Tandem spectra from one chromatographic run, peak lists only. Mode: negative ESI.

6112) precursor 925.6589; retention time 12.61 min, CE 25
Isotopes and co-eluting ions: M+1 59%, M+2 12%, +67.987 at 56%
strong (>30%): 112.9838
medium (5-30%): 797.6490 707.1091 332.1793
weak (<5%): 102.0231

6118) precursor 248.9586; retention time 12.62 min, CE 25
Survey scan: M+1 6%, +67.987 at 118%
strong (>30%): 112.9838
medium (5-30%): 180.9108
weak (<5%): 136.9077 180.9706

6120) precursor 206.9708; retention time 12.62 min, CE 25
strong (>30%): 162.9809 206.9706
medium (5-30%): 118.9912 164.8938
weak (<5%): 121.0278 161.0437

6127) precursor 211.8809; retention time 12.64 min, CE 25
strong (>30%): 126.9031
medium (5-30%): 211.8806

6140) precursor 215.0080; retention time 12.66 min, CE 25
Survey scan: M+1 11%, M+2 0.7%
strong (>30%): 215.0078
weak (<5%): 215.0572 214.9593 215.0467

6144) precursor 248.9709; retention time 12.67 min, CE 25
strong (>30%): 112.9838 248.9713
medium (5-30%): 180.9107
weak (<5%): 136.9078

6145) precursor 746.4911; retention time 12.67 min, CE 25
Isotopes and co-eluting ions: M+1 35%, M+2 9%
strong (>30%): 126.9031
medium (5-30%): 283.2621 700.4781

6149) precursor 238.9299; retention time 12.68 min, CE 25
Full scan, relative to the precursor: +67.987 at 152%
strong (>30%): 102.9551
medium (5-30%): 126.9034 112.9842 195.1380 195.1009
weak (<5%): 171.0100 96.9582 223.0264 170.9419 161.0970

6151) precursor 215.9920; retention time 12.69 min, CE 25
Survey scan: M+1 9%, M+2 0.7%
strong (>30%): 215.9914
weak (<5%): 144.0073

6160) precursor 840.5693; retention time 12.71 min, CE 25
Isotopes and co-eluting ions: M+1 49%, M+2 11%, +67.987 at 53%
strong (>30%): 309.2779 772.5812 283.2619
medium (5-30%): 480.3071
weak (<5%): 794.5429 112.9842 791.8417 689.7942 249.2584

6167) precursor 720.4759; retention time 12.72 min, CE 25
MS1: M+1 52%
strong (>30%): 126.9031

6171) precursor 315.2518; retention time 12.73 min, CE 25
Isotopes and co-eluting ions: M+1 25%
strong (>30%): 315.2516
medium (5-30%): 112.9837
weak (<5%): 246.9428 178.9559 178.8971 287.2204 246.8829 297.2421 223.9782 86.0598 88.1192

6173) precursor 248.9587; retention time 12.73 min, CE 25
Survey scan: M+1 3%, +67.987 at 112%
strong (>30%): 112.9838
medium (5-30%): 180.9109
weak (<5%): 136.9076

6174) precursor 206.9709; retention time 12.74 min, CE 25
strong (>30%): 162.9809 206.9707
medium (5-30%): 118.9910 164.8933 138.9980
weak (<5%): 121.0274 163.0733

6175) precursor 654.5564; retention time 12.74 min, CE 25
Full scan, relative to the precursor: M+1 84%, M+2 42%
strong (>30%): 584.6201 627.1664 492.5273 292.0955 180.0887

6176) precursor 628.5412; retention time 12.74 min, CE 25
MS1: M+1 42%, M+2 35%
strong (>30%): 228.2346 95.0513 550.9893 86.8790 584.9836 89.0021

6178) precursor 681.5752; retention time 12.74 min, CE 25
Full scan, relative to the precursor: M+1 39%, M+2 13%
strong (>30%): 112.9840 188.0205 159.0626 280.3257 230.0567 147.9323

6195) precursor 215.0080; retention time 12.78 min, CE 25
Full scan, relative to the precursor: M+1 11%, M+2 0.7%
strong (>30%): 215.0078
weak (<5%): 215.0572 215.0466 214.9595 214.9688

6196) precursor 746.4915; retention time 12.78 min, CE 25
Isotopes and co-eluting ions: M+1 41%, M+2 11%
strong (>30%): 126.9031
weak (<5%): 700.4744 283.2621

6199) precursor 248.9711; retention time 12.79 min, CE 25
strong (>30%): 112.9838 248.9712
medium (5-30%): 180.9108
weak (<5%): 136.9079

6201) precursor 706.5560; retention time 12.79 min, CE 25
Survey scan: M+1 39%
strong (>30%): 112.9837
medium (5-30%): 494.4330 287.7769 573.0908

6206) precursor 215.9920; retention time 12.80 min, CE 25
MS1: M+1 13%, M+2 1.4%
strong (>30%): 215.9913
weak (<5%): 144.0071

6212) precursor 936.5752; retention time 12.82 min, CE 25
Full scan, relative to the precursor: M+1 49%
strong (>30%): 126.9031
medium (5-30%): 226.7483
weak (<5%): 392.1415 201.1140 168.0270 144.8825 788.6880

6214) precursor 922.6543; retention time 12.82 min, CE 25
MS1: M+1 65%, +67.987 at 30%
strong (>30%): 112.9838
medium (5-30%): 126.9032 403.3769 631.3824 83.9186 153.0152 464.9123 142.9443

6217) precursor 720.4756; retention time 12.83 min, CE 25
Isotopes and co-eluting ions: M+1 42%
strong (>30%): 126.9031

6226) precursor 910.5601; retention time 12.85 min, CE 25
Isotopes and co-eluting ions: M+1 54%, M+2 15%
strong (>30%): 126.9031

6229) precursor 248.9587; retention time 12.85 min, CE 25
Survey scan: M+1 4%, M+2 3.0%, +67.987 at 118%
strong (>30%): 112.9838
medium (5-30%): 180.9106
weak (<5%): 136.9073

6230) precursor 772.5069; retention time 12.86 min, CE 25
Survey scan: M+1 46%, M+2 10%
strong (>30%): 126.9031

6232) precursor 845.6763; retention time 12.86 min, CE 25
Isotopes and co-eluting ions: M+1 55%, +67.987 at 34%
strong (>30%): 785.6492
medium (5-30%): 168.0413
weak (<5%): 78.9573

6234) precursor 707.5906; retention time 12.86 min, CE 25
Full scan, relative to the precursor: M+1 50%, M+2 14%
strong (>30%): 301.5463 112.9843 526.2606 77.3001
medium (5-30%): 78.6633

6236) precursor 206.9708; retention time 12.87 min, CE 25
strong (>30%): 162.9809 206.9707
medium (5-30%): 118.9911 164.8935 138.9981 121.0279

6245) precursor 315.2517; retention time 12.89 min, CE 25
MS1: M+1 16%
strong (>30%): 315.2516
medium (5-30%): 246.9436
weak (<5%): 112.9838 178.9560 287.2192 246.8823 297.2421 178.8974 201.1125 213.1665 270.8365

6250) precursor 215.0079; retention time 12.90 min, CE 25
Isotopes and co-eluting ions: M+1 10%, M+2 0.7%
strong (>30%): 215.0078
weak (<5%): 214.9583

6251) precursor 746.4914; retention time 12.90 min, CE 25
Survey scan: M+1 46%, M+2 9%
strong (>30%): 126.9031

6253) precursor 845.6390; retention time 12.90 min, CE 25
strong (>30%): 785.6491
medium (5-30%): 168.0417
weak (<5%): 126.9030

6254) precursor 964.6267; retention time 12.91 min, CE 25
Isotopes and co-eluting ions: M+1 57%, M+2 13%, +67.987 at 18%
strong (>30%): 112.9838
medium (5-30%): 229.1469 180.9710 110.9340 555.5523 168.8388 197.9771 957.6553
weak (<5%): 206.0919

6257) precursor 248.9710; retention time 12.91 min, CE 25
strong (>30%): 112.9838 248.9713
medium (5-30%): 180.9109
weak (<5%): 136.9079

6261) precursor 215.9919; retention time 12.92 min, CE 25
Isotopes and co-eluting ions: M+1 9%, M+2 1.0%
strong (>30%): 215.9919
weak (<5%): 144.0070

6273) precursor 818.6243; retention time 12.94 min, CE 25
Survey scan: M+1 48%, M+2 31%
strong (>30%): 818.6177 782.6531 744.0010
medium (5-30%): 689.8947 103.0041 179.7857

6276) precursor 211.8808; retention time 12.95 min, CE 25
strong (>30%): 126.9031
medium (5-30%): 211.8806

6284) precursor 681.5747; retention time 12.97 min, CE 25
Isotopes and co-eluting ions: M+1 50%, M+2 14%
strong (>30%): 301.5427 112.9839
medium (5-30%): 309.8403 165.6915 218.1321 113.6904 315.5473

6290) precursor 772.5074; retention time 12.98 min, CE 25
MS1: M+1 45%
strong (>30%): 126.9031
weak (<5%): 108.1468 337.6616 589.8937 279.9892 144.8896 346.6535

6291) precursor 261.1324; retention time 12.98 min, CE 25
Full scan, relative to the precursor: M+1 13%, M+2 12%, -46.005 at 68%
strong (>30%): 187.0956 261.1321 125.0953
medium (5-30%): 126.9034 214.9241 228.8042 215.0070
weak (<5%): 146.9213 90.9319 110.9283 81.0340

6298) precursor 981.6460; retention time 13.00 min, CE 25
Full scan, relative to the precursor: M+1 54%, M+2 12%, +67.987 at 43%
strong (>30%): 112.9838
medium (5-30%): 785.6533 180.9710
weak (<5%): 272.2090 218.1493

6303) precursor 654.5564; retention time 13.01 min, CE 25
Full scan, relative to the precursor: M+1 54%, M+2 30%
strong (>30%): 336.1637 326.6534 97.0606 264.7915 343.0517 168.0420

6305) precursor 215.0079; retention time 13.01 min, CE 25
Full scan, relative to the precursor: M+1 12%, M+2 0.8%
strong (>30%): 215.0078
weak (<5%): 215.0569 214.9594 215.0469 214.9690

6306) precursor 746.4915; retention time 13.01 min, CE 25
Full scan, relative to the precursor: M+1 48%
strong (>30%): 126.9032
medium (5-30%): 700.4778
weak (<5%): 208.9142 180.8292 319.7747

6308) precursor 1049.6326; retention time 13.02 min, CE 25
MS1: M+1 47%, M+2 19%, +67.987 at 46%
strong (>30%): 112.9838
medium (5-30%): 248.9590 180.9712
weak (<5%): 785.6467 110.9360 761.8850

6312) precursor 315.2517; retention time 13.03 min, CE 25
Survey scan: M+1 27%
strong (>30%): 315.2516
weak (<5%): 112.9837 287.2198 178.9558 246.9445 297.2391 216.9315

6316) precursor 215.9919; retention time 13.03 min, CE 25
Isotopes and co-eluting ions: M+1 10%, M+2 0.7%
strong (>30%): 215.9913
weak (<5%): 144.0072 172.0021

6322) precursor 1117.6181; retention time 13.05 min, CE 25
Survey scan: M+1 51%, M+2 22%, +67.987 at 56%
strong (>30%): 112.9838
medium (5-30%): 248.9577 180.9708 230.2321 248.8974
weak (<5%): 168.0568 677.1425 771.2048 650.4775 136.9088 180.8976 582.3812 190.0620 155.8989 151.9499

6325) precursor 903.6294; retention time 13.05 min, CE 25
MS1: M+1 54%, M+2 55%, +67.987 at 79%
strong (>30%): 102.9550 785.6506
medium (5-30%): 144.9053 201.9608 776.9341 385.9176 364.3062 668.3167 889.3613 128.8842 376.7512

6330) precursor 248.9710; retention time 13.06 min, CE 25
strong (>30%): 112.9838 248.9713
medium (5-30%): 180.9109
weak (<5%): 136.9082

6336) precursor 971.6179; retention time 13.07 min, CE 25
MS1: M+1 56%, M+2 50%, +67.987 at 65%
strong (>30%): 102.9551
medium (5-30%): 785.6517 636.1754 360.1468 320.7683

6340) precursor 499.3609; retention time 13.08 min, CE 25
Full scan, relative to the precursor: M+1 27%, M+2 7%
strong (>30%): 255.2308 125.0951 499.3620 187.0959 261.1313 243.1216
medium (5-30%): 158.9766 226.9632 294.8834 250.8953 174.9548 155.0055 323.2740 144.9054 75.1103

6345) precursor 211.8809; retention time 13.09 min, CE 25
strong (>30%): 126.9031
medium (5-30%): 211.8805

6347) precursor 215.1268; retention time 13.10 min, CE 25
strong (>30%): 215.0078
weak (<5%): 214.9588 215.0569 215.0466 214.9687

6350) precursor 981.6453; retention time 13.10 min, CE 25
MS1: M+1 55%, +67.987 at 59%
strong (>30%): 112.9838
medium (5-30%): 785.6492 180.9703
weak (<5%): 784.3290 793.1682 497.5098 188.0672 880.3688 78.0021

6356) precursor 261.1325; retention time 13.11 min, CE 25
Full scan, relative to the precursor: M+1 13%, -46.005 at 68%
strong (>30%): 187.0956 261.1326 125.0953
medium (5-30%): 126.9033 226.7441 214.9240
weak (<5%): 90.9311 103.9762

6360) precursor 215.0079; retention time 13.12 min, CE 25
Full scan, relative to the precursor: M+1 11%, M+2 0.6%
strong (>30%): 215.0078
weak (<5%): 215.0564 215.0468 214.9584

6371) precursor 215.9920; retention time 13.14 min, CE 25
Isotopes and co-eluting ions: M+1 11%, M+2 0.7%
strong (>30%): 215.9917
weak (<5%): 144.0072

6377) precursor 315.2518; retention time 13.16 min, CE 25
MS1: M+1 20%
strong (>30%): 315.2515
medium (5-30%): 246.9424
weak (<5%): 112.9837 178.8956 178.9508 246.8834 126.9028 263.9353 290.7870 287.2215 297.8188

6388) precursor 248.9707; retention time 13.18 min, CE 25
strong (>30%): 112.9838 248.9714
medium (5-30%): 180.9109
weak (<5%): 136.9080

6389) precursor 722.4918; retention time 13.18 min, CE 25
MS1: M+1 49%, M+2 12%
strong (>30%): 126.9031
weak (<5%): 230.1846 466.0715 110.9320 409.0789 558.9871 154.8275 304.9099 390.8319 313.9103

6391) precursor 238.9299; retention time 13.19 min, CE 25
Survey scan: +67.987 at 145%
strong (>30%): 102.9551
medium (5-30%): 126.9034 112.9839 195.1370
weak (<5%): 223.0265 171.0093 195.1005 96.9594

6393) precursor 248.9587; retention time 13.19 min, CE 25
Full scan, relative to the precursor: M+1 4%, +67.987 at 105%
strong (>30%): 112.9838
medium (5-30%): 180.9112
weak (<5%): 136.9078

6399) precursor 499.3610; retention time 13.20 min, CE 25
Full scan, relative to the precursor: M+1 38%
strong (>30%): 255.2311 125.0952 187.0958 499.3618 261.1321 243.1222
medium (5-30%): 294.8835 158.9764 126.9027 226.9654 283.2660 90.9583 174.9536 81.9009 95.1305

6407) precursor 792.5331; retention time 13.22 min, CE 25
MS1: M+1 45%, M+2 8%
strong (>30%): 126.9032

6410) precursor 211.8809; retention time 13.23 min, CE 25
strong (>30%): 126.9031
medium (5-30%): 211.8807

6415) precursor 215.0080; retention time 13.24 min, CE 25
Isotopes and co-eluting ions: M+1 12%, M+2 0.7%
strong (>30%): 215.0078
weak (<5%): 214.9579 215.0467 215.0557

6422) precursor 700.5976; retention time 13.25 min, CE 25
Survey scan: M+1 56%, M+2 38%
strong (>30%): 411.0416 482.1252 144.8970 80.0019 450.0334

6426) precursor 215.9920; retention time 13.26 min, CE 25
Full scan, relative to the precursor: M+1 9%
strong (>30%): 215.9916
weak (<5%): 144.0070

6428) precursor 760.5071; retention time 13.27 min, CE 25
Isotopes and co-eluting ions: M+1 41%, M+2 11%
strong (>30%): 126.9031

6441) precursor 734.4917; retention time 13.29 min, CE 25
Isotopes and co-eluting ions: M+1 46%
strong (>30%): 126.9031
weak (<5%): 227.1927

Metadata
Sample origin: Mus musculus
Acquired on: Thermo Q Exactive Plus Orbitrap
Material: liver
Treatment: high-fat diet
Method: negative mode, reversed phase C18
Genotype: wild type
Time: 16 weeks
Run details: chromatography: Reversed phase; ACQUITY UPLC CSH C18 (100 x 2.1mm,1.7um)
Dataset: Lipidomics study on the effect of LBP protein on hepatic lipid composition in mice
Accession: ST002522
